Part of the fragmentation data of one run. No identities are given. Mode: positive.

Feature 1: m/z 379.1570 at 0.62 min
129.1019  395
130.0540  363
162.0272  418
192.0525  354
217.1042  1445
242.1045  641
379.1580  10000

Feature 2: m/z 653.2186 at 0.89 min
146.0593  654
159.0921  276
188.0708  10000
189.0744  1202
205.0975  3496
206.1006  459

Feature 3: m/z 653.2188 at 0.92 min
146.0601  695
159.0929  300
188.0707  10000
189.0737  1328
205.0972  3713
206.1005  463

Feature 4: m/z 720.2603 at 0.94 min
146.0606  1033
159.0915  300
174.0545  277
188.0289  202
188.0708  10000
189.0747  1312
192.0656  2167
193.0687  363
205.0975  4768
206.1003  747
234.0773  1022
258.0790  202
261.1445  419
270.0749  233
354.1187  981

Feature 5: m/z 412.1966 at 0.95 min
70.0663  856
136.0740  223
144.0807  652
146.0611  1978
147.0636  531
159.0912  580
188.0705  10000
189.0745  2280
190.0807  395
205.0972  2365
206.1028  293
250.1432  595
412.1980  1812

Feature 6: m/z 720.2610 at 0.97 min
132.0809  201
146.0604  909
159.0921  319
174.0547  250
188.0710  10000
189.0743  1289
192.0660  2012
205.0982  4226
206.1001  772
216.0652  284
234.0756  891
235.0817  201
258.0811  262
261.1480  309
354.1194  689

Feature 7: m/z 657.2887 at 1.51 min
120.0808  2139
130.0498  490
166.0863  9858
167.0907  616
232.0946  829
278.0993  1565
279.1022  407
295.1290  10000
296.1316  1779
317.1110  490

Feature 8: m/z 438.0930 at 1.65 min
69.0349  550
85.0282  501
87.0449  1390
97.0294  2615
115.0384  3396
133.0489  3445
137.0222  857
139.0383  421
145.0520  750
150.0749  674
153.0548  550
155.0343  1602
157.0479  992
163.0387  458
181.0483  615
189.0112  410
211.0608  760
229.0037  927
229.0699  507
247.0125  906
247.0818  437
256.1705  2512
271.0078  496
274.1786  2651
287.0733  911
289.0266  528
309.0524  518
418.2231  2280
419.2304  469
423.0869  604
436.2338  10000

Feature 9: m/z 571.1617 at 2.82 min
110.0711  430
129.1022  1122
130.0956  446
136.0726  528
217.0816  479
239.1459  610
313.1971  714
399.1297  436
427.1187  419
461.1206  735
509.1660  2925
510.1660  801
511.1612  419
571.1661  10000

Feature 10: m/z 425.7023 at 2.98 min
83.0630  383
84.0461  451
93.0427  378
110.0710  10000
111.0727  1425
112.0863  1415
115.0865  1014
120.0806  433
129.1028  1000
130.0645  2556
132.0805  1532
133.0826  388
136.0764  834
153.0615  392
157.0956  1321
159.0925  1740
179.1020  437
187.0894  442
189.1316  396
195.0859  424
197.1010  626
209.1402  451
213.0994  2037
225.1021  851
270.1239  2573
280.1043  739
298.1191  1257
300.1290  1000
304.1425  370
309.1337  374
310.1207  487
313.2017  378
365.1826  771
374.1880  1473
397.1868  933
425.7016  1644

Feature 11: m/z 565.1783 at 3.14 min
70.0656  220
84.0815  402
97.0299  202
102.0563  208
103.0393  335
110.0710  247
127.0389  10000
128.0434  566
129.1021  1124
136.0765  229
145.0501  1002
173.0560  315
175.1202  238
180.0215  1041
187.0599  269
187.0993  225
208.0163  1580
210.0131  314
222.0302  791
224.0274  274
226.0271  2849
227.0294  341
228.0241  450
250.0264  839
268.0379  817
270.0334  244
271.0833  217
276.1636  220
288.0830  251
289.0880  232
304.0367  207
352.0605  305
388.0770  282
433.1401  205

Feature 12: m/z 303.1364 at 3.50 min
137.0208  4927
137.0607  10000
139.0410  7888
153.0180  7802
162.0559  8092
165.0196  3607
183.0338  3020
201.0579  3723
211.0883  3432
229.0527  6010
239.0817  2581
257.0489  2434
283.1129  7479
286.1221  2347

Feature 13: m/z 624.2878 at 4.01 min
393.9747  210
475.9991  211
477.9939  438
540.0111  1066
558.0212  422
622.0343  10000
624.2857  3320

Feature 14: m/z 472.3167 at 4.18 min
86.0967  866
120.0814  832
129.1035  832
130.0518  720
143.1193  1329
171.1164  2015
175.1498  1887
189.1244  669
221.0826  5825
228.1341  669
233.0846  4587
234.0880  1158
247.1361  1021
257.1214  1080
275.1288  10000
276.1366  1862
277.1335  652
293.1420  7085
294.1448  2007
297.1116  5737
315.1254  6465
317.0594  764
428.3174  737

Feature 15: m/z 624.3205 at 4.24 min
114.0927  253
146.0610  516
285.1367  214
321.1592  288
438.2181  325
466.2133  765
467.2172  213
475.9984  216
477.9934  363
540.0104  977
558.0190  357
622.0336  10000
624.3187  6826

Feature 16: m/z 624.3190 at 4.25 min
146.0611  313
466.2130  396
475.9967  230
477.9936  421
540.0103  1108
558.0216  410
622.0335  10000
624.3192  3413

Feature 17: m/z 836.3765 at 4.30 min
129.1039  769
146.0606  1350
192.1033  1621
193.1050  223
220.0984  1556
221.1035  271
245.1316  333
274.1584  542
290.1539  287
293.1525  268
310.1789  3235
311.1815  569
336.1584  1042
365.1536  834
382.1565  227
410.2115  421
455.2330  3616
456.2364  1053
554.3035  269
581.2652  278
674.3232  10000
675.3276  4221
676.3289  899
716.3333  271
782.3434  210
836.3771  4375

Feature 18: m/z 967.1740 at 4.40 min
70.0658  410
86.0988  464
129.1024  432
136.0775  541
141.0686  892
157.0989  480
159.0761  1033
169.1355  470
185.0922  678
187.0738  1368
230.0795  620
290.1365  2966
374.1736  543
444.1205  589
515.1621  959
588.1531  454
616.1534  614
633.1755  466
881.4265  479
920.6624  406
934.4022  489
955.4078  426
960.6712  410
962.4169  1010
962.6652  1337
962.9218  1600
963.1583  1135
963.4243  731
963.6708  585
967.1701  10000

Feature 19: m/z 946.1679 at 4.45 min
70.0672  1130
86.0969  993
110.0729  872
136.0766  1624
141.0680  2350
159.0793  3036
169.1352  1576
187.0725  2856
203.1045  7408
340.1684  1273
374.1724  1063
444.1198  936
515.1608  2069
517.1226  764
532.1862  977
588.1606  767
616.1541  1487
852.0809  755
898.6500  780
920.6464  983
938.1711  847
938.4242  1172
938.6693  917
940.6642  1871
940.9048  3087
941.1626  3403
941.4119  2126
941.6663  1506
941.9124  971
942.1540  796
946.1677  10000

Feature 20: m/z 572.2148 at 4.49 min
106.9870  878
107.9946  2366
120.0808  1068
130.0510  3958
135.0818  10000
136.0867  1967
140.0718  2202
145.0613  1760
146.0698  698
147.0803  1327
148.0781  2168
167.0538  4204
173.0948  1217
179.0488  853
184.0752  2925
199.0739  1166
201.0869  569
201.1286  1102
210.0153  3713
211.0224  5083
243.0474  695
264.0240  1769
265.0316  2104
271.0628  1060
274.1086  815
275.1114  557
287.1414  3804
289.1584  1960
339.0578  4883
340.0639  2844
341.0625  787
392.1995  594
434.2130  1875
435.2175  1281
497.1814  563
572.2149  974

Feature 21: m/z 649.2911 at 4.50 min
110.0714  366
120.0814  257
129.1047  448
140.0705  481
147.0456  462
174.0588  260
177.0576  737
179.0501  281
189.0550  447
204.0675  1040
206.0821  664
245.1302  939
255.2111  388
257.1314  341
259.1486  249
287.0623  356
287.1413  7007
288.1452  1492
303.1385  565
304.1429  345
305.1527  10000
306.1539  1833
307.1575  242
308.0948  386
313.1221  533
337.1063  280
345.1470  409
476.1843  835
477.1927  776
478.1984  825
509.2213  286
510.2282  953
608.3832  326
617.2637  1345
618.2697  595
619.2773  303

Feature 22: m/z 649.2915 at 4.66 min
120.0821  257
129.1025  388
136.0779  200
140.0735  411
146.0612  434
204.0671  1104
206.0832  930
242.1191  253
245.1308  1045
246.1328  278
257.1307  750
258.1365  201
259.1451  319
285.1267  225
286.1318  329
287.1417  8730
288.1434  1804
289.1455  238
303.1367  1729
304.1436  351
305.1519  10000
306.1547  1742
307.1587  246
313.1207  695
345.1481  325
458.1747  327
466.2076  240
476.1844  393
490.2007  574
492.2095  323
493.2272  200
508.2072  360

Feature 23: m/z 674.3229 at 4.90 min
84.0814  784
118.0673  306
120.0814  329
121.0292  1473
129.1029  1763
136.0765  324
146.0612  4873
147.0643  514
147.1133  325
155.0829  629
182.0833  364
192.1033  6045
193.1065  681
220.0983  1881
228.1028  356
229.1356  324
245.1300  1224
273.1258  660
274.1568  1154
290.1519  1409
293.1524  800
310.1785  6665
311.1810  1310
319.1320  364
336.1577  2864
337.1617  580
365.1529  1272
398.2109  432
410.2097  1033
427.2370  370
438.2061  327
455.2325  4941
456.2362  1454
483.2272  306
554.3033  586
674.3234  10000

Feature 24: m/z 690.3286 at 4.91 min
110.0718  2852
111.0756  220
120.0820  415
129.1022  400
136.0742  368
146.0610  543
156.0784  10000
157.0790  1271
170.1187  470
177.0578  244
203.0841  1715
281.1323  273
297.1405  339
301.1334  267
309.1279  238
315.1716  1001
316.1802  322
319.1459  783
358.1492  377
372.1928  760
376.1635  2347
377.1702  731
402.1446  1097
403.1481  302
493.2221  426
503.2071  325
521.2162  458
578.2364  252
653.2604  229
662.3325  296
672.3228  502
673.3253  409
687.3312  229
690.3317  5684

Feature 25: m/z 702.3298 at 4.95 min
86.0980  217
110.0718  3176
111.0774  234
120.0808  648
129.1028  330
136.0743  340
146.0592  547
156.0786  10000
157.0832  650
159.0954  219
197.1310  217
203.0841  847
204.0897  204
293.1373  204
301.1310  227
319.1427  617
327.1746  778
338.1537  229
341.1281  242
358.1323  229
366.1472  300
376.1654  2935
377.1656  436
384.1924  564
385.1977  227
402.1427  1078
403.1455  222
464.1940  244
493.2156  408
521.2209  526
578.2339  219
684.3151  536
702.3311  6670

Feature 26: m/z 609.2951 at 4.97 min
98.0616  216
103.0541  290
118.0658  440
120.0816  7993
121.0844  644
133.1027  251
146.0608  2046
147.0648  237
151.1126  482
163.1141  327
164.0721  411
177.1039  1157
180.1395  4841
181.1426  670
203.0833  820
208.1353  4282
209.1382  600
221.0938  10000
222.0967  1268
282.1151  262
327.2100  872
353.1892  559
428.2205  1296
429.2231  296

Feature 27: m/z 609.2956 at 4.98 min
98.0615  234
103.0540  378
110.0606  216
118.0653  575
120.0817  9761
121.0850  861
133.1019  396
146.0614  2122
147.0642  270
151.1131  656
163.1130  331
164.0721  512
177.1042  1278
180.1396  5225
181.1431  756
203.0830  923
208.1351  4329
209.1386  490
221.0937  10000
222.0971  1434
282.1141  213
327.2097  893
353.1882  588
428.2212  865
429.2245  325

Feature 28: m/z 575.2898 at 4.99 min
122.0613  820
140.0715  6470
141.0743  431
148.0768  5513
149.0796  650
229.1365  343
245.1288  262
269.1322  223
271.1470  320
287.1411  10000
288.1447  1805
289.1575  3967
290.1590  753
299.1377  251
305.1504  469
333.1834  504
375.1968  311
390.1843  237
392.2004  1493
393.2018  778
394.2127  444
416.1990  242
420.1929  272
432.1916  679
433.1977  659
434.2108  4055
435.2163  3474
436.2224  883
450.2093  273
573.2584  215
575.2900  1265

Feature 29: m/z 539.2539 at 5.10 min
99.0833  403
118.0662  1788
119.0697  429
120.0822  1282
128.1089  1346
136.0763  1132
146.0611  10000
147.0655  1239
156.1023  2551
175.0876  673
177.1053  570
182.0830  583
193.0978  887
203.0815  4893
204.0894  832
219.0785  686
221.0959  454
223.0745  386
236.1088  3230
239.0987  412
264.1064  643
265.0892  1981
266.0901  519
282.1136  3701
283.1199  832
293.1299  1398
294.1362  420
301.1552  656
321.1242  399
327.1334  2234
328.1415  639
339.1392  1613
356.1526  386
366.1416  635
384.1558  789
539.2549  399

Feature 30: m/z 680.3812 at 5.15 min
118.0661  265
130.0509  1622
136.0759  501
142.1222  282
146.0608  1987
147.0770  3691
170.1194  778
170.1557  279
175.0875  242
193.0978  331
203.0827  2164
219.0795  568
236.1107  508
264.1022  323
281.1306  341
293.1288  762
309.1268  275
310.1436  725
312.1590  276
315.1763  769
321.1258  428
321.1572  300
338.1501  681
366.1468  278
367.1693  356
372.1971  1019
373.1948  249
438.2152  377
449.1897  303
466.2139  1260
467.2092  358
507.2642  269
512.2166  262
535.2554  408
663.3239  250
680.3803  10000

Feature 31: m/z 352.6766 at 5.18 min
91.0561  253
95.0611  361
110.0720  9175
111.0748  583
118.0663  2137
119.0504  205
119.0723  917
120.0811  1089
127.1129  2505
128.1159  216
130.0654  518
132.0813  1208
136.0757  2496
140.0593  208
146.0609  3037
156.0780  10000
156.1406  569
157.0809  912
158.0627  224
162.0564  329
175.0878  820
176.0961  699
184.1362  494
186.0553  208
193.0979  511
203.0839  1514
204.0877  269
219.0790  563
224.1066  639
236.1082  707
253.1399  226
297.1396  222
319.1432  319
341.1269  293

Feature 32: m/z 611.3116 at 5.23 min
103.0538  258
118.0657  353
120.0816  8462
121.0847  723
135.1180  592
146.0608  1793
147.0648  229
153.1280  397
164.0708  476
165.1286  232
177.1039  1053
182.1556  5405
183.1584  771
203.0832  884
210.1501  4626
211.1529  721
221.0936  10000
222.0975  1215
282.1166  202
329.2248  849
355.2049  799
356.2091  236
430.2353  1187
431.2410  268

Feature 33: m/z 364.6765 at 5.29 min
91.0546  996
93.0701  339
95.0612  472
98.0604  511
105.0706  831
107.0508  433
107.0869  767
110.0720  8853
111.0736  386
118.0664  1571
119.0718  856
120.0809  1183
130.0656  450
132.0797  1099
133.0795  327
133.1019  1018
136.0765  2487
137.0804  438
142.0652  541
146.0598  2194
151.1120  718
156.0776  10000
157.0821  645
158.0573  337
175.0902  561
176.0917  467
180.1404  2678
193.0966  632
203.0826  2300
219.0776  465
224.1122  524
236.1089  529
253.1344  327
297.1335  411
301.1337  401
319.1442  406

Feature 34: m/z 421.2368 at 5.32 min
72.0835  1075
84.0803  781
91.0540  582
110.0717  4192
118.0651  692
120.0827  575
129.1013  2117
131.0033  671
136.0776  801
146.0598  2595
155.0822  1630
156.0779  10000
176.1209  637
222.1869  986
257.1267  521
273.1299  884
290.1537  671
319.1466  1802

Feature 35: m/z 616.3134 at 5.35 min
71.0505  717
85.0297  2379
109.1018  831
127.0362  1724
129.0570  1768
129.1064  971
141.0178  1663
145.0502  6738
147.0653  963
161.1342  1032
163.1489  726
173.1293  997
177.1650  1190
201.1633  1356
203.1789  1242
205.1950  717
217.1988  1697
267.9438  805
289.9461  787
329.9601  761
331.9532  936
333.9489  770
337.1106  927
339.1306  953
393.9728  1688
405.3584  1146
413.9768  997
415.9698  743
423.3698  2117
424.3604  1522
457.9822  1505
475.9957  3105
477.9879  4243
540.0088  10000
558.0189  4260
613.2661  1400

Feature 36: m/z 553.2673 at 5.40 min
113.0970  1008
118.0660  1331
120.0815  826
136.0795  815
142.1228  1322
146.0609  10000
147.0640  795
170.1184  3135
175.0881  739
177.1046  862
182.0832  777
193.0964  517
203.0828  4807
204.0864  492
219.0766  752
223.0790  486
236.1086  2369
237.1125  359
239.1040  879
264.1026  559
265.0879  1938
270.1128  358
282.1151  2893
283.1165  506
293.1317  1383
294.1326  319
310.1089  591
315.1730  1083
321.1268  321
327.1360  2020
328.1393  543
339.1357  1161
340.1411  382
356.1642  439
366.1475  582
384.1584  781

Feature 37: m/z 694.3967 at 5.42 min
120.0814  380
130.0512  1613
136.0770  374
146.0610  2969
147.0775  4861
148.0787  285
156.1409  289
175.0869  334
184.1347  958
184.1698  436
193.0985  549
203.0832  2474
204.0852  275
219.0775  643
236.1097  399
264.1036  391
293.1300  904
310.1423  1025
321.1259  408
321.1597  312
329.1904  743
338.1530  795
366.1472  599
367.1621  403
386.2100  1610
387.2119  480
393.1461  464
438.2157  368
455.1943  302
466.2105  1002
467.2114  420
521.2811  460
549.2726  715
691.3926  1038
692.3909  305
694.3975  10000

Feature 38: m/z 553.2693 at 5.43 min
113.0962  879
118.0645  1437
120.0796  962
142.1253  1331
146.0610  10000
147.0632  820
165.0530  469
170.1190  1835
175.0880  1337
177.1031  606
182.0822  653
186.0571  481
193.0980  1075
203.0836  5264
204.0857  481
219.0796  1324
223.0707  647
236.1075  2031
237.1065  451
239.1053  588
264.1025  522
265.0874  1401
282.1169  3604
283.1187  635
293.1260  1372
294.1337  529
315.1732  885
327.1354  1609
328.1451  600
339.1469  463
366.1508  511
367.1361  517
384.1578  683

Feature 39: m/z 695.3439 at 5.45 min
118.0655  447
120.0812  596
127.1121  538
130.0507  4238
136.0767  1149
146.0608  5010
147.0771  10000
148.0799  715
156.1395  706
175.0876  597
184.1345  2318
193.0988  1053
203.0828  5762
204.0855  792
219.0779  1398
236.1083  1197
264.1032  939
281.1310  1000
293.1300  2220
294.1319  414
309.1254  495
310.1433  2095
321.1260  848
329.1879  1702
338.1518  1510
339.1555  418
366.1465  854
367.1602  691
386.2097  2440
387.2138  632
393.1445  488
455.1955  435
512.2150  401
521.2791  573
549.2725  829
695.3427  1036

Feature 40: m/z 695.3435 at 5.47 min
118.0653  392
120.0812  416
127.1126  975
130.0513  4148
136.0772  1172
146.0609  5093
147.0774  10000
148.0787  760
156.1381  526
175.0888  577
184.1350  2355
193.0981  881
203.0833  6504
204.0857  649
219.0791  1591
236.1081  1362
247.0767  410
264.1046  1300
281.1335  988
293.1305  2042
294.1334  750
309.1220  395
310.1420  2002
321.1263  716
329.1879  1483
330.1935  522
338.1536  1198
366.1465  868
367.1583  591
386.2090  1764
387.2125  506
455.1963  634
512.2132  413
521.2790  616
549.2764  706
695.3438  1052

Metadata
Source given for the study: food metagenome
MS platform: maXis
Setting: solid material, frozen
Food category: food_source_plant
Method: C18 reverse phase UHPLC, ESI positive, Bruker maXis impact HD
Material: Lentils_dry_cooked_NS_as_to_fat_added_in_cooking
Extract: ethanol-water (19:1)
Study: GFOP - Food - Beverage - Data set 1
